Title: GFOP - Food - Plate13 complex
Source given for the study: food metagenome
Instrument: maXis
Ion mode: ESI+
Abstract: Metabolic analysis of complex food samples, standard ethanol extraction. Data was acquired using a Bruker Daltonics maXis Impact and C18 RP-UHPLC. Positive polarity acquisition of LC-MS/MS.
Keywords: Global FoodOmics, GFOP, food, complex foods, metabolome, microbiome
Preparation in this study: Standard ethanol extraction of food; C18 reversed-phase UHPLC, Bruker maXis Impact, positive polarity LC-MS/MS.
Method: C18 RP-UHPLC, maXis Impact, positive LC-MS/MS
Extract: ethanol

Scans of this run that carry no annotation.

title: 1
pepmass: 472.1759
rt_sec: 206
m_z: [119.050, 120.082, 129.102, 130.051, 151.075, 152.078, 158.028, 175.054, 176.037, 193.064, 233.059, 322.107]
ab: [5, 5, 8, 4, 100, 7, 18, 5, 13, 40, 10, 12]

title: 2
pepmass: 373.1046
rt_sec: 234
m_z: [119.017, 150.055, 167.032, 196.059, 209.079, 210.083]
ab: [6, 7, 8, 18, 100, 11]

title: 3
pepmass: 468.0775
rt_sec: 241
m_z: [85.029, 86.097, 129.098, 136.075, 185.040, 245.070, 287.054, 288.054, 308.025, 309.034, 324.997, 343.011, 361.022, 362.022, 379.030, 380.036, 381.036, 383.025]
ab: [6, 5, 6, 6, 25, 6, 82, 5, 48, 51, 7, 20, 100, 13, 89, 20, 5, 5]

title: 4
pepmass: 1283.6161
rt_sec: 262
m_z: [127.038, 141.016, 145.048, 159.027, 163.058, 217.193, 321.078, 325.110, 339.089, 405.348, 423.358, 424.362, 441.369, 442.373, 581.379, 599.390, 600.391, 617.399]
ab: [8, 9, 31, 7, 63, 7, 13, 29, 10, 20, 100, 32, 37, 11, 6, 18, 7, 7]

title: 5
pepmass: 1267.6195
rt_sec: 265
m_z: [129.054, 141.017, 145.047, 147.063, 159.027, 163.058, 309.114, 321.079, 325.111, 339.090, 405.347, 423.358, 424.362, 425.373, 441.369, 442.373, 455.348, 599.390]
ab: [10, 11, 37, 19, 14, 75, 13, 15, 27, 17, 19, 100, 30, 12, 38, 12, 11, 16]

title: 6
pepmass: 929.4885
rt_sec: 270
m_z: [129.100, 312.192, 342.201, 390.198, 409.201, 427.216, 428.220, 503.276, 512.296, 540.300, 541.306, 625.388, 626.388, 653.386, 654.390, 740.412, 912.468, 929.486]
ab: [3, 4, 3, 4, 4, 27, 4, 3, 4, 20, 8, 5, 3, 12, 3, 5, 3, 100]

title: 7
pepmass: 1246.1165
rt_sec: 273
m_z: [133.048, 141.017, 145.048, 147.064, 163.059, 259.079, 295.100, 309.115, 339.089, 405.349, 406.351, 423.359, 424.362, 441.370, 442.373, 599.390, 600.393, 617.404]
ab: [11, 7, 11, 9, 20, 7, 19, 7, 8, 19, 6, 100, 31, 38, 12, 19, 7, 8]

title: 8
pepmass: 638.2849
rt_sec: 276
m_z: [120.079, 193.060, 203.177, 225.162, 269.150, 287.163, 315.158, 322.102, 381.070, 407.363, 408.370, 423.078, 441.090, 442.091, 497.078, 498.082, 557.098, 636.250]
ab: [18, 30, 23, 46, 19, 27, 14, 19, 26, 32, 14, 66, 60, 15, 100, 20, 51, 14]

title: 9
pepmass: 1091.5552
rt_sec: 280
m_z: [133.049, 141.019, 145.048, 159.027, 163.059, 203.177, 217.193, 295.099, 339.092, 405.355, 406.352, 421.342, 423.358, 424.365, 439.357, 441.373, 599.390, 600.397]
ab: [13, 28, 22, 18, 39, 9, 11, 7, 13, 29, 10, 20, 100, 28, 7, 31, 16, 7]

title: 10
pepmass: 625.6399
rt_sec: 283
m_z: [475.992, 477.986, 540.003, 541.005, 558.012, 622.025, 623.029, 624.030]
ab: [5, 6, 13, 5, 5, 100, 50, 10]

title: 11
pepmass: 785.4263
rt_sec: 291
m_z: [120.081, 148.060, 169.133, 197.126, 213.156, 245.112, 246.114, 315.165, 325.186, 355.162, 362.165, 373.170, 525.261, 543.279, 569.293, 570.293, 668.355, 690.337]
ab: [7, 5, 7, 9, 5, 100, 12, 7, 27, 8, 5, 8, 6, 5, 16, 7, 5, 5]

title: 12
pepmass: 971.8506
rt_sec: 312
m_z: [120.078, 141.018, 145.048, 163.060, 211.145, 237.124, 310.211, 381.315, 421.347, 422.347, 437.340, 439.355, 440.358, 455.356, 457.365, 458.371, 615.390, 971.858]
ab: [9, 19, 14, 29, 12, 9, 15, 8, 52, 15, 23, 100, 23, 8, 51, 8, 13, 15]

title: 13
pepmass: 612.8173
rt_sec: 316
m_z: [91.041, 127.041, 141.018, 145.049, 149.132, 266.113, 267.113, 284.124, 344.738, 345.234, 353.742, 354.251]
ab: [6, 4, 12, 5, 5, 100, 13, 12, 15, 6, 11, 9]

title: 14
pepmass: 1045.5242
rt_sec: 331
m_z: [127.039, 141.017, 145.048, 159.027, 163.060, 189.165, 201.165, 203.179, 217.193, 365.320, 405.351, 406.354, 423.361, 424.366, 509.360, 527.378, 581.379, 599.392]
ab: [5, 12, 8, 5, 17, 5, 5, 7, 7, 5, 22, 7, 100, 32, 5, 6, 7, 8]

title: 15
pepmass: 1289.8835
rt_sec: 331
m_z: [104.052, 120.080, 171.149, 199.146, 217.132, 329.192, 492.256, 593.304, 1245.535, 1245.868, 1246.201, 1246.538, 1246.860, 1247.205, 1280.223, 1280.553, 1280.897, 1289.885]
ab: [5, 8, 11, 7, 5, 22, 8, 8, 7, 14, 14, 8, 7, 5, 8, 10, 5, 100]

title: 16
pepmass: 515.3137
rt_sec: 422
m_z: [104.107, 146.982, 184.074, 313.273, 314.276, 459.248, 460.253, 478.328]
ab: [34, 16, 7, 26, 5, 100, 23, 7]

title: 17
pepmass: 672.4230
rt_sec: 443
m_z: [184.073, 185.076, 672.424]
ab: [100, 10, 12]

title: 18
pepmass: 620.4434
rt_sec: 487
m_z: [331.952, 351.956, 353.956, 393.967, 395.965, 413.977, 415.973, 455.991, 475.993, 477.989, 540.004, 541.006, 558.013, 559.016, 620.442]
ab: [9, 7, 6, 15, 4, 14, 11, 15, 22, 29, 100, 13, 34, 7, 62]

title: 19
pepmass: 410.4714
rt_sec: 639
m_z: [184.076, 264.269, 410.471]
ab: [11, 5, 100]

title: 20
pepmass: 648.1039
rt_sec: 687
m_z: [365.106, 452.286, 632.787, 648.104]
ab: [10, 7, 5, 100]

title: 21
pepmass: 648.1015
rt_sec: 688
m_z: [117.092, 365.102, 409.261, 632.083, 648.105]
ab: [6, 6, 7, 10, 100]

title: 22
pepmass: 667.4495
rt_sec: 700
m_z: [117.090, 135.005, 365.106, 475.295, 651.440, 651.759, 667.446]
ab: [4, 7, 8, 4, 5, 7, 100]

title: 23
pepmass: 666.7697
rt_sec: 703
m_z: [351.225, 365.101, 423.267, 475.292, 651.421, 651.774, 666.767]
ab: [13, 12, 11, 13, 12, 12, 100]

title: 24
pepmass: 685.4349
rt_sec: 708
m_z: [685.295, 685.435, 685.562]
ab: [1, 100, 1]

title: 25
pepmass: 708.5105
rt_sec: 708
m_z: [439.206, 495.265, 496.269, 551.330, 552.330, 553.332, 607.391, 608.397, 609.397, 663.455, 664.459, 665.457, 708.520]
ab: [9, 70, 18, 100, 38, 7, 100, 50, 12, 90, 40, 10, 6]

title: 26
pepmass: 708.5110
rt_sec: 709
m_z: [439.208, 495.265, 496.271, 497.285, 551.327, 552.331, 553.332, 607.393, 608.393, 609.396, 663.368, 663.454, 664.456, 665.454, 705.797]
ab: [14, 74, 33, 5, 94, 53, 7, 85, 42, 9, 8, 100, 44, 10, 5]

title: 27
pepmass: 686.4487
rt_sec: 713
m_z: [190.901, 394.742, 527.165, 671.116, 671.456, 683.445, 684.442, 686.448]
ab: [3, 3, 5, 6, 6, 4, 3, 100]

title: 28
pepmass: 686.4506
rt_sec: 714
m_z: [176.067, 394.247, 417.244, 510.325, 527.158, 533.328, 591.379, 671.105, 683.439, 686.449]
ab: [3, 3, 5, 3, 6, 4, 3, 4, 3, 100]
